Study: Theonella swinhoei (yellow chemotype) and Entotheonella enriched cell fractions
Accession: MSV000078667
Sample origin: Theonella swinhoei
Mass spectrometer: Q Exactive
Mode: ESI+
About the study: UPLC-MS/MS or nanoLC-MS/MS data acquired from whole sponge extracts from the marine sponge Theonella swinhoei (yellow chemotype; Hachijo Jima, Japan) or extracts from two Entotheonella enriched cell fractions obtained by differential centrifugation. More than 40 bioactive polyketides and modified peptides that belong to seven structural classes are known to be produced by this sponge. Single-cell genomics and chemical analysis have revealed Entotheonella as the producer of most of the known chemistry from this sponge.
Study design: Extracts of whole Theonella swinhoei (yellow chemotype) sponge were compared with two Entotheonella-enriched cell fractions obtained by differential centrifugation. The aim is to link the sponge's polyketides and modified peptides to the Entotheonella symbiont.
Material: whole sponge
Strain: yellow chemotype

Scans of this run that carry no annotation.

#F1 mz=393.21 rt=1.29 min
strong (>30%): 393.2094 149.0234
medium (5-30%): 190.0509 107.9673 90.9772 113.0601 150.0268 135.0031 88.9788 167.0340
weak (<5%): 104.9928 82.9456 119.0082 391.1983 198.0173 172.9796 281.8985 158.9641

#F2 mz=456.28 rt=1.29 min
strong (>30%): 113.0601
medium (5-30%): 190.0509 107.9673 135.0030 129.0525 133.0861 114.0635
weak (<5%): 254.0083 234.9493 198.0170 325.2120 158.9641 206.9476 104.9928 140.9589 157.0853 106.9890 128.9539

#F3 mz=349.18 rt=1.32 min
strong (>30%): 98.9846 349.1830
medium (5-30%): 176.9892 272.9819 139.0155 80.9486 107.9673 90.9772 274.9783 113.0600 135.0029 174.9921 190.0511 198.0173 196.9739 82.9454 88.9788
weak (<5%): 119.0082

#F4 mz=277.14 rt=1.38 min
strong (>30%): 149.0234
medium (5-30%): 80.9485 277.1410 109.0320 81.0009 90.9773 135.0034
weak (<5%): 107.9672 190.0509 140.9592 275.1102 82.9456 244.9231 84.9603 167.0342 203.0588 129.0541 221.0692

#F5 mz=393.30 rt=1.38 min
strong (>30%): 149.0234
medium (5-30%): 190.0509 113.0600 107.9672 90.9772 150.0268 135.0030 88.9786 167.0337 104.9927 393.2964
weak (<5%): 198.0170 82.9454 119.0084 172.9794 281.8976 158.9641 87.0446

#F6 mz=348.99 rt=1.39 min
strong (>30%): 98.9847
medium (5-30%): 139.0154 80.9484 107.9672 90.9773 113.0603 135.0033 176.9893 88.9786 82.9456 272.9819 198.0171
weak (<5%): 190.0509 274.9789 119.0080 101.0602 104.9928 129.0524

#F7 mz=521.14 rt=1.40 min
strong (>30%): 299.0615 167.0555 300.0621 133.0860
medium (5-30%): 301.0593 344.9761 190.0507 149.0449 345.9762 239.0947 418.9947 225.0428 359.0283 346.9742 135.0030 281.0504 177.1121 223.0635

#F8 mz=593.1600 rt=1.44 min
strong (>30%): 91.0580 285.0095
medium (5-30%): 73.0476 299.0614 239.0949 167.0554 107.9672 190.0509 80.9485 90.9773 286.0099 88.9787 135.0030 303.0201 89.0603 418.9946 268.9776 355.0700

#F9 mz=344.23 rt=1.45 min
strong (>30%): 98.9846 174.9922
medium (5-30%): 89.0603 133.0860 176.9891 250.9999
weak (<5%): 107.9672 190.0508 80.9485 252.9969 135.0031 90.9772 177.1120 116.9950 88.9787 198.0172 140.9590 82.9455

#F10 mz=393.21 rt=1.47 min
strong (>30%): 393.2093 149.0234
medium (5-30%): 190.0509 107.9672 90.9773 113.0601 150.0267 135.0030 88.9788 167.0340 104.9928
weak (<5%): 82.9456 119.0082 198.0171 172.9797 281.8968 391.1980 89.0604

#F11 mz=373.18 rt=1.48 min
strong (>30%): 285.0094 91.0579 286.0097
medium (5-30%): 287.0069 373.1827 355.0698 268.9776 90.9772 299.0615 107.9672 89.0603 80.9485 135.0030 356.0698 133.0860 190.0507 303.0203 167.0556

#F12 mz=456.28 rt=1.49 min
strong (>30%): 113.0601
medium (5-30%): 190.0509 107.9673 135.0030 129.0525 133.0860 114.0634
weak (<5%): 234.9495 198.0171 254.0087 157.0857 158.9640 325.2125 206.9480 104.9926 119.0085 140.9590 128.9539

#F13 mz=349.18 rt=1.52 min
strong (>30%): 349.1830 98.9847
medium (5-30%): 272.9819 139.0156 176.9892 113.0600 274.9788 107.9672 80.9485 90.9772 135.0029 174.9922 190.0508 198.0172 196.9742 88.9788 82.9456
weak (<5%): 129.0524

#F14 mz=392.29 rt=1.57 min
strong (>30%): 149.0233
medium (5-30%): 190.0508 107.9672 90.9772 150.0267 167.0339 88.9787 135.0029
weak (<5%): 357.0676 287.0070 91.0580 355.0695 104.9926 119.0083 82.9455 198.0170 285.0095 281.8986

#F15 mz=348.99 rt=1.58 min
strong (>30%): 98.9847
medium (5-30%): 80.9485 139.0155 90.9773 107.9673 113.0599 176.9889 135.0028 190.0499 88.9787 198.0166 82.9455 272.9815
weak (<5%): 119.0080 104.9927 89.0604 174.9924 101.0599

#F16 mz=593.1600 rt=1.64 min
strong (>30%): 91.0580 285.0095
medium (5-30%): 299.0614 239.0949 73.0475 167.0556 90.9773 107.9672 80.9485 190.0510 286.0099 135.0030 88.9787 303.0197 89.0603 355.0693 82.9455 268.9777

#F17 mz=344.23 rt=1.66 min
strong (>30%): 98.9847 174.9922
medium (5-30%): 89.0603 133.0861 176.9892 251.0000 107.9673
weak (<5%): 80.9485 135.0031 190.0509 252.9967 90.9772 177.1122 88.9787 82.9456 116.9950 198.0172 140.9592

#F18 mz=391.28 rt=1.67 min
strong (>30%): 149.0234
medium (5-30%): 90.9772 107.9672 190.0509 150.0268 167.0339 89.0603 135.0030 356.0699 286.0087 357.0676 287.0069 91.0581 88.9787 119.0082
weak (<5%): 133.0861 285.0101 355.0703

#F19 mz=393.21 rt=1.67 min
strong (>30%): 393.2095 149.0235
medium (5-30%): 107.9673 190.0510 113.0601 90.9772 150.0268 135.0031 88.9787 167.0338 104.9928
weak (<5%): 82.9455 198.0175 119.0083 172.9794 281.8983 391.1991 89.0603

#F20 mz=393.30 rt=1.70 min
strong (>30%): 149.0234 190.0509
medium (5-30%): 113.0601 107.9673 90.9772 150.0268 135.0031 88.9787 393.2970 104.9928 167.0341 82.9456 198.0172 172.9797 119.0082
weak (<5%): 281.8983 391.1985 158.9642

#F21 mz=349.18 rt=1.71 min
strong (>30%): 349.1830 98.9847
medium (5-30%): 139.0155 272.9819 176.9891 90.9772 274.9786 113.0601 80.9485 107.9672 135.0030 174.9923 190.0509 82.9455 198.0175 196.9744 88.9788 129.0524

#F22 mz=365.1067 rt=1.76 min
strong (>30%): 90.9773 80.9485 135.0033 107.9673 88.9788
medium (5-30%): 363.1996 190.0510 82.9456 167.0929 365.1053 104.9928 158.9641 203.0525 87.9824 59.0500 140.9590 62.9825 57.0708

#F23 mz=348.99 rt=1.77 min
strong (>30%): 98.9847
medium (5-30%): 139.0156 80.9485 90.9772 107.9673 135.0033 88.9788 82.9456 113.0603 176.9892 190.0510
weak (<5%): 198.0173 272.9825 174.9921 129.0526 119.0081 104.9927 196.9743

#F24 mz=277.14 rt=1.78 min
strong (>30%): 149.0233
medium (5-30%): 80.9485 277.1410 109.0320 81.0009 90.9772 135.0033
weak (<5%): 107.9672 190.0509 275.1102 140.9591 244.9230 84.9603 82.9455 249.1879 167.0340 129.0541 193.1254

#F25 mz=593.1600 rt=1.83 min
strong (>30%): 91.0580 285.0095
medium (5-30%): 107.9672 299.0615 239.0949 73.0475 90.9772 80.9485 190.0510 167.0555 88.9787 135.0031 286.0099 303.0200 82.9455 268.9779 355.0697 287.0072

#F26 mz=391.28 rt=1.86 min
strong (>30%): 149.0234
medium (5-30%): 107.9672 90.9772 150.0267 167.0340 190.0508 91.0581 135.0031 89.0603 356.0699 88.9787 357.0681 355.0694
weak (<5%): 285.0094 287.0067 286.0099 133.0860 119.0083

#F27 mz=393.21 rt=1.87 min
strong (>30%): 149.0234 393.2094
medium (5-30%): 107.9673 90.9772 190.0509 113.0601 150.0267 167.0340 135.0031 88.9787 104.9927
weak (<5%): 82.9456 172.9798 119.0084 281.8980 198.0171 391.1999 158.9642

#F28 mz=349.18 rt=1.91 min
strong (>30%): 98.9847 349.1831
medium (5-30%): 272.9819 139.0154 176.9892 107.9672 90.9772 80.9485 135.0030 274.9787 113.0601 174.9919 82.9455 88.9787 198.0172 196.9745 190.0506
weak (<5%): 215.0232

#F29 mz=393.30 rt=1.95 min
strong (>30%): 149.0234
medium (5-30%): 107.9672 190.0508 113.0601 90.9772 150.0267 135.0031 88.9787 167.0340 393.2962 104.9928 198.0170 82.9455
weak (<5%): 172.9796 119.0082 391.1983 158.9639 281.8981

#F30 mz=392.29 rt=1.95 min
strong (>30%): 149.0234
medium (5-30%): 107.9672 90.9772 190.0509 150.0268 135.0031 88.9787 167.0339 104.9928
weak (<5%): 82.9456 172.9797 119.0082 357.0683 91.0580 287.0066 198.0173 158.9641 355.0709
